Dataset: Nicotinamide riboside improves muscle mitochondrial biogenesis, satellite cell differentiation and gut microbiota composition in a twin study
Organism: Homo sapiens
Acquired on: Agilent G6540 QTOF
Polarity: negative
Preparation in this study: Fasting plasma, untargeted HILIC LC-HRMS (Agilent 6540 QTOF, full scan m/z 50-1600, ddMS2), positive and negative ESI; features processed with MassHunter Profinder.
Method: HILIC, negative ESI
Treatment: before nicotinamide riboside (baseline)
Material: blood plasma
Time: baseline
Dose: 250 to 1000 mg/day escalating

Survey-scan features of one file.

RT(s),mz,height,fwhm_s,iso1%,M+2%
464,521.003,8.4e2,4,-,-
464,306.996,9.7e2,2,-,-
464,240.991,8.4e2,7,-,-
465,422.999,9.2e2,26,-,-
465,424.997,8.2e2,9,-,-
466,553.000,8.0e2,12,-,-
466,334.997,7.9e2,12,-,-
466,390.998,1.0e3,22,-,-
466,502.992,8.3e2,21,-,-
466,458.992,8.3e2,19,-,-
466,500.997,8.3e2,13,-,-
467,318.984,8.0e2,6,-,-
467,374.991,1.1e3,40,-,-
467,522.999,9.9e2,9,-,-
467,464.996,8.2e2,23,-,-
467,678.999,7.9e2,12,-,-
467,242.987,7.9e2,10,-,-
468,548.997,9.6e2,25,-,-
469,244.989,1.1e3,23,-,-
469,470.991,1.0e3,29,-,-
469,588.989,8.1e2,10,-,-
469,472.997,8.3e2,14,-,-
470,501.009,9.2e2,5,-,-
470,434.997,8.7e2,6,-,-
471,294.986,9.2e2,28,-,-
472,342.988,8.0e2,6,-,-
472,326.990,1.2e3,38,-,-
472,314.989,9.9e2,10,-,-
472,488.991,9.2e2,10,-,-
473,194.989,1.1e3,21,-,-
473,440.996,1.1e3,18,-,-
473,376.986,1.0e3,20,-,-
473,468.993,9.0e2,15,-,-
473,528.997,8.0e2,4,-,-
473,714.995,7.9e2,13,-,-
474,432.998,8.4e2,11,-,-
474,226.993,8.2e2,16,-,-
474,520.996,8.0e2,17,-,-
475,278.992,8.3e2,10,-,-
475,324.992,9.9e2,23,-,-
475,466.765,8.4e2,2,-,-
476,438.993,8.1e2,5,-,-
476,262.995,8.0e2,9,-,-
477,572.994,9.5e2,10,-,-
477,516.995,8.8e2,13,-,-
477,318.987,9.4e2,17,-,-
477,546.996,8.2e2,12,-,-
477,442.993,8.0e2,17,-,-
478,454.992,9.0e2,5,-,-
478,817.008,7.9e2,13,-,-
478,382.996,9.9e2,45,-,-
478,651.006,9.1e2,13,-,-
478,538.997,8.8e2,21,-,-
478,550.993,8.4e2,9,-,-
478,522.997,8.4e2,15,-,-
478,625.001,8.1e2,7,-,-
478,655.001,8.0e2,13,-,-
479,450.992,9.1e2,33,-,-
479,466.996,8.8e2,17,-,-
480,434.993,8.8e2,15,-,-
480,228.993,8.5e2,10,-,-
481,374.991,9.0e2,12,-,-
481,456.994,8.7e2,34,-,-
481,368.986,8.1e2,10,-,-
481,530.998,8.1e2,20,-,-
482,599.001,8.1e2,16,-,-
482,604.999,9.3e2,27,-,-
482,454.999,8.4e2,12,-,-
483,308.997,1.0e3,12,-,-
483,334.995,8.9e2,14,-,-
483,472.995,8.6e2,18,-,-
483,452.994,8.0e2,4,-,-
483,641.001,7.9e2,13,-,-
483,390.999,9.8e2,7,-,-
483,614.992,9.4e2,13,-,-
484,350.991,1.0e3,46,-,-
484,118.993,9.6e2,5,-,-
485,372.902,1.0e3,6,-,-
486,440.996,7.9e2,6,-,-
486,538.831,9.9e2,4,-,-
488,341.000,8.3e2,15,-,-
491,244.986,1.1e3,9,-,-
491,466.996,8.6e2,23,-,-
491,396.993,8.6e2,15,-,-
491,262.994,8.1e2,6,-,-
492,134.865,9.4e2,15,-,-
494,608.998,7.9e2,15,-,-
495,294.983,8.3e2,6,-,-
495,368.988,8.1e2,12,-,-
496,162.839,8.5e2,15,-,-
497,356.995,1.1e3,12,-,-
497,318.983,1.1e3,12,-,-
497,324.996,9.4e2,8,-,-
497,452.999,8.1e2,12,-,-
498,504.999,8.4e2,32,-,-
498,494.998,8.1e2,13,-,-
499,340.998,8.7e2,10,-,-
499,840.999,7.9e2,7,-,-
499,468.994,8.4e2,6,-,-
499,160.842,8.1e2,35,-,-
